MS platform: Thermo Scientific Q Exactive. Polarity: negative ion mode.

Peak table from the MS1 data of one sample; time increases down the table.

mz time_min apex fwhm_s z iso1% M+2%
161.035 8.65 8.2e4 108 - - -
229.072 8.65 4.2e4 9 - - -
153.103 8.67 2.3e5 9 - - -
336.135 8.70 1.3e5 13 1 21 -
140.963 8.70 7.2e4 37 - - -
185.043 8.75 8.1e4 10 - - -
89.051 8.75 6.4e4 33 - - -
226.801 8.77 8.8e4 66 - - -
132.982 8.82 7.0e4 39 - - -
206.045 8.82 5.0e4 12 - - -
156.965 8.82 4.9e4 45 - - -
180.926 8.82 4.4e4 10 - - -
249.051 8.84 1.0e5 12 - - -
123.988 8.84 8.0e4 41 - - -
150.948 8.84 6.5e4 54 - - -
134.061 8.84 4.6e4 32 - - -
128.035 8.87 2.4e5 16 - - -
181.009 8.87 7.2e4 34 - - -
90.971 8.89 5.5e4 22 - - -
223.020 8.89 4.5e4 42 - - -
157.872 8.92 4.9e4 52 - - -
84.045 8.92 4.9e4 13 - - -
278.000 8.97 1.3e5 70 - - -
72.008 8.97 8.1e4 9 - - -
141.070 8.97 7.3e4 49 - - -
307.067 8.97 5.6e4 6 - - -
144.111 8.97 4.1e4 80 - - -
285.085 8.99 3.6e5 11 - - -
194.905 8.99 3.0e5 69 - - -
235.072 8.99 2.0e5 13 - - -
225.064 8.99 1.7e5 13 - - -
159.092 8.99 8.1e4 11 - - -
141.071 8.99 6.6e4 16 - - -
283.023 8.99 6.0e4 7 - - -
188.905 8.99 4.6e4 31 - - -
361.071 8.99 4.1e4 7 - - -
204.079 9.01 2.0e5 10 - - -
142.066 9.01 2.0e5 11 - - -
407.172 9.01 1.9e5 8 1 24 -
288.060 9.01 1.4e5 11 - - -
112.015 9.01 5.5e4 87 - - -
241.056 9.01 4.9e4 11 - - -
195.906 9.01 4.5e4 53 - - -
157.006 9.01 4.4e4 101 - - -
109.040 9.04 2.9e5 145 - - -
429.154 9.04 2.1e5 10 1 25 -
239.059 9.04 2.0e5 11 - - -
148.040 9.04 1.3e5 103 - - -
318.999 9.04 1.2e5 10 - - -
398.123 9.04 8.8e4 13 - - -
164.039 9.04 8.0e4 11 - - -
180.066 9.04 6.2e4 33 - - -
346.018 9.04 5.6e4 8 - - -
164.100 9.04 5.0e4 18 - - -
442.084 9.04 4.9e4 10 - - -
311.912 9.04 4.4e4 7 - - -
390.143 9.06 4.1e5 11 1 17 -
121.944 9.06 1.9e5 90 - - -
299.070 9.06 1.9e5 11 - - -
312.908 9.06 1.5e5 11 - - -
72.009 9.06 1.5e5 6 - - -
334.152 9.06 1.2e5 13 - - -
487.112 9.06 1.0e5 13 - - -
114.019 9.06 9.0e4 115 - - -
117.928 9.06 8.7e4 66 - - -
314.905 9.06 5.9e4 13 - - -
571.187 9.06 5.7e4 8 - - -
452.083 9.06 5.3e4 8 - - -
342.029 9.06 5.2e4 21 - - -
88.998 9.06 4.7e4 30 - - -
286.089 9.06 4.7e4 8 - - -
327.086 9.06 4.4e4 17 - - -
160.935 9.06 4.3e4 21 - - -
168.030 9.06 4.0e4 33 - - -
119.947 9.08 4.5e5 34 - - -
200.048 9.08 3.5e5 11 1 12 31
118.066 9.08 3.3e5 14 - - -
232.068 9.08 2.9e5 80 - - -
223.798 9.08 2.7e5 14 - - -
165.143 9.08 2.2e5 7 - - -
199.170 9.08 2.0e5 279 - - -
203.868 9.08 1.8e5 21 - - -
356.171 9.08 1.7e5 21 - - -
225.795 9.08 1.5e5 14 - - -
340.033 9.08 1.5e5 18 - - -
306.083 9.08 1.4e5 25 - - -
115.920 9.08 1.3e5 15 - - -
448.102 9.08 1.0e5 11 - - -
262.048 9.08 1.0e5 21 - - -
445.091 9.08 1.0e5 13 - - -
450.085 9.08 9.9e4 11 - - -
348.139 9.08 9.9e4 11 - - -
338.037 9.08 8.9e4 17 - - -
158.061 9.08 8.6e4 31 - - -
577.203 9.08 8.3e4 6 - - -
320.997 9.08 7.5e4 14 - - -
168.041 9.08 7.4e4 27 - - -
163.063 9.08 6.8e4 15 - - -
213.186 9.08 5.6e4 111 - - -
159.025 9.08 5.6e4 11 - - -
425.123 9.08 4.8e4 20 - - -
105.979 9.08 4.7e4 13 - - -
447.086 9.08 4.6e4 8 - - -
277.015 9.08 4.5e4 14 - - -
157.077 9.08 4.0e4 25 - - -
125.855 9.08 3.9e4 25 - - -
119.050 9.11 3.6e5 10 1 11 -
204.064 9.11 2.9e5 23 - - -
146.061 9.11 1.5e5 20 - - -
249.049 9.11 1.4e5 18 - - -
205.867 9.11 1.4e5 20 - - -
158.939 9.11 1.1e5 35 - - -
248.054 9.11 1.1e5 21 - - -
385.108 9.11 9.3e4 18 - - -
217.835 9.11 8.5e4 27 - - -
409.091 9.11 7.5e4 10 - - -
391.125 9.11 6.8e4 15 - - -
298.016 9.11 6.3e4 21 - - -
411.140 9.11 6.1e4 10 - - -
136.893 9.11 6.1e4 39 - - -
538.192 9.11 6.1e4 10 - - -
183.102 9.11 5.8e4 41 - - -
252.941 9.11 4.8e4 11 - - -
211.134 9.11 4.6e4 51 - - -
345.027 9.11 4.4e4 14 - - -
309.170 9.11 4.2e4 13 - - -
302.106 9.13 2.4e5 15 - - -
72.009 9.13 1.9e5 11 - - -
164.047 9.13 1.6e5 20 - - -
146.988 9.13 1.2e5 10 - - -
330.918 9.13 8.9e4 17 - - -
189.041 9.13 8.7e4 63 - - -
99.926 9.13 7.5e4 30 - - -
367.106 9.13 6.7e4 14 - - -
164.113 9.13 5.8e4 8 - - -
261.059 9.13 5.0e4 15 - - -
171.020 9.13 5.0e4 34 - - -
322.060 9.15 4.0e5 24 1 16 -
165.006 9.15 2.3e5 14 - - -
236.105 9.15 1.8e5 14 - - -
427.118 9.15 1.0e5 18 - - -
94.030 9.15 7.0e4 23 - - -
187.107 9.15 6.5e4 34 - - -
131.071 9.15 6.0e4 40 - - -
331.149 9.15 6.0e4 14 - - -
284.095 9.15 5.9e4 15 - - -
126.056 9.15 5.6e4 11 - - -
166.014 9.15 5.5e4 110 - - -
275.969 9.15 4.8e4 13 - - -
153.868 9.15 3.9e4 15 - - -
138.019 9.18 3.8e5 273 1 9 -
117.055 9.18 6.8e4 18 - - -
403.074 9.18 6.6e4 13 - - -
262.022 9.18 6.2e4 23 - - -
378.214 9.18 5.7e4 31 - - -
273.972 9.18 5.3e4 23 - - -
433.135 9.18 4.9e4 17 - - -
78.919 9.18 4.8e4 55 - - -
165.055 9.18 4.5e4 32 - - -
279.988 9.18 4.3e4 7 - - -
149.051 9.18 4.2e4 10 - - -
218.828 9.18 4.1e4 15 - - -
467.110 9.18 4.0e4 13 - - -
247.078 9.20 1.6e5 24 - - -
123.946 9.20 1.1e5 20 - - -
153.067 9.20 4.1e4 25 - - -
204.099 9.22 1.0e5 10 - - -
190.051 9.22 7.2e4 13 - - -
328.078 9.22 5.0e4 21 - - -
216.087 9.22 4.1e4 8 - - -
164.034 9.22 4.1e4 10 - - -
124.984 9.25 4.4e5 10 - - -
189.070 9.25 4.1e5 8 - - -
267.094 9.25 3.4e5 10 - - -
201.124 9.25 1.6e5 10 - - -
286.067 9.25 1.0e5 24 - - -
216.051 9.25 9.8e4 8 - - -
256.006 9.25 8.8e4 23 - - -
240.075 9.25 7.7e4 10 - - -
207.077 9.25 6.3e4 14 - - -
210.040 9.25 6.3e4 13 - - -
122.024 9.25 5.9e4 11 - - -
165.019 9.25 5.0e4 38 - - -
332.011 9.25 4.6e4 10 - - -
280.050 9.27 1.3e5 27 - - -
141.067 9.27 4.4e4 10 - - -
99.046 9.27 4.0e4 24 - - -
127.040 9.27 4.0e4 28 - - -
88.040 9.29 2.9e5 4 - - -
238.039 9.29 9.7e4 20 - - -
71.013 9.29 7.5e4 23 - - -
223.020 9.29 4.6e4 16 - - -
362.053 9.29 4.1e4 14 - - -
218.006 9.32 2.0e5 37 1 23 -
140.963 9.32 7.9e4 24 - - -
405.164 9.32 7.8e4 9 - - -
388.184 9.32 7.3e4 22 - - -
250.144 9.32 4.8e4 28 - - -
114.897 9.32 4.0e4 35 - - -
318.028 9.34 2.1e5 11 - - -
